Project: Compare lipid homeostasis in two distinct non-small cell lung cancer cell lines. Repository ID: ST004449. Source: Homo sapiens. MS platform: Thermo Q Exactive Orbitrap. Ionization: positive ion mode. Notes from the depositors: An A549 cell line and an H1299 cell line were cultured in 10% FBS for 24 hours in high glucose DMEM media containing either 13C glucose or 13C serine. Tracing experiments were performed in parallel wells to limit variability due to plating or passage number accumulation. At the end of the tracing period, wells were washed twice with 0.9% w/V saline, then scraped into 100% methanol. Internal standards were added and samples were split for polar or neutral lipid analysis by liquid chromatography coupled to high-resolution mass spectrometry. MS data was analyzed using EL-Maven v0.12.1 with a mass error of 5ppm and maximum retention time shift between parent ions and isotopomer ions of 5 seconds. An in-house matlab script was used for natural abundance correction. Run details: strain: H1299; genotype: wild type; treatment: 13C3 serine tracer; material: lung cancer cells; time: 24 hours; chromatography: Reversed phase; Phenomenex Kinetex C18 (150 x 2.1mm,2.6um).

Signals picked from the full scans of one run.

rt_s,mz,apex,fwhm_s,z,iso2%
87,308.0907,2.6e7,6,1,-
87,310.0968,1.6e7,7,1,4
88,330.0726,7.1e6,9,1,5
88,332.0791,4.8e6,9,1,-
90,309.1286,1.0e7,8,1,2
91,291.1182,2.3e6,8,1,-
91,258.1099,8.1e7,8,1,1
91,352.0544,3.2e6,9,1,4
91,354.0611,1.9e6,9,1,-
93,376.0431,2.1e6,19,1,-
94,374.0365,3.0e6,24,-,-
94,271.9645,2.7e6,20,1,-
94,314.7789,1.6e6,12,-,-
94,432.6932,2.1e6,10,-,-
94,372.7375,1.9e6,10,-,-
95,258.8174,1.7e6,13,-,-
95,430.6962,2.1e6,10,-,-
96,256.8207,3.7e6,13,-,-
96,254.8236,2.6e6,13,-,-
97,294.1543,1.9e6,10,1,-
97,276.1438,1.8e6,9,-,-
98,383.1156,3.0e6,26,1,-
100,420.8265,1.7e6,20,-,-
101,384.9153,2.8e6,24,-,-
102,444.8710,2.4e6,23,-,-
102,442.8739,2.6e6,20,-,-
104,393.2972,2.1e6,90,-,-
104,386.9124,1.7e6,23,-,-
105,466.9185,4.2e6,25,-,-
105,468.9155,2.6e6,25,-,-
106,408.9599,6.7e6,29,-,-
106,299.0086,1.8e6,30,-,-
107,262.9251,3.6e6,23,-,-
107,630.9247,1.9e6,23,1,58
107,326.9568,1.6e6,29,-,-
109,281.0951,5.6e6,20,-,-
110,410.9569,2.1e6,29,1,-
110,276.9018,1.8e6,20,-,-
111,260.9278,8.7e6,25,-,-
111,548.9217,2.3e6,25,1,-
111,326.0560,2.2e6,27,-,-
111,482.8925,1.7e6,23,1,67
112,280.0919,6.7e7,20,-,-
112,296.0658,4.1e7,21,1,7
112,490.9630,6.8e6,29,1,-
113,654.9692,2.1e6,28,-,-
113,355.0461,2.5e6,24,-,-
113,506.9370,2.4e6,21,-,-
114,515.0076,1.5e7,30,-,-
114,597.0107,6.6e6,28,-,-
114,572.9661,4.2e6,29,-,-
114,424.9338,2.4e6,24,-,-
114,679.0137,2.3e6,25,-,-
114,492.9600,2.0e6,29,-,-
114,270.0015,3.8e6,41,-,-
114,448.1429,2.7e6,17,1,-
114,340.0717,2.2e6,26,1,-
115,362.0949,4.6e6,16,1,-
116,433.0044,1.8e7,38,-,-
117,351.0012,8.1e6,42,-,-
117,530.9815,3.3e6,23,-,-
118,434.0078,1.8e6,31,-,-
119,268.9983,5.5e7,43,-,-
119,448.9783,4.9e6,27,1,-
119,366.9752,3.3e6,27,1,-
119,516.0110,1.8e6,28,-,-
121,284.9722,1.3e7,30,-,-
241,399.2506,1.9e6,2,1,-
250,266.1728,2.0e6,9,1,-
290,282.2041,2.2e6,6,1,1
300,516.2088,4.7e6,9,1,8
340,365.2775,3.3e6,6,1,3
340,343.2955,1.2e7,6,1,2
347,285.2902,1.8e6,9,-,-
353,304.2999,2.2e7,7,1,2
354,301.2852,3.3e6,6,1,1
355,430.8883,1.8e6,7,1,82
366,335.1650,3.7e6,8,1,4
367,330.2096,2.3e6,7,1,5
372,546.3087,3.4e6,6,1,4
374,489.2983,4.6e6,6,1,3
376,355.2242,2.0e6,5,1,1
377,371.3156,4.2e6,249,-,-
377,399.2505,2.2e7,5,1,2
377,267.1719,1.2e7,6,1,1
377,279.1591,4.8e6,12,1,1
378,361.2219,5.7e6,5,1,2
379,259.1540,1.6e6,5,1,-
380,458.2924,2.3e6,5,1,3
383,301.1409,2.5e6,12,1,-
384,297.0825,4.2e6,6,1,13
384,273.1849,2.3e6,6,1,2
385,371.3233,1.6e7,6,1,2
385,349.1807,3.9e6,7,1,4
385,344.2254,3.7e6,7,1,5
389,295.1482,1.7e6,8,1,3
390,371.3242,2.5e6,3,-,-
390,468.3084,1.9e6,6,1,3
392,345.1848,5.0e6,5,1,3
394,494.3241,2.1e6,6,1,4
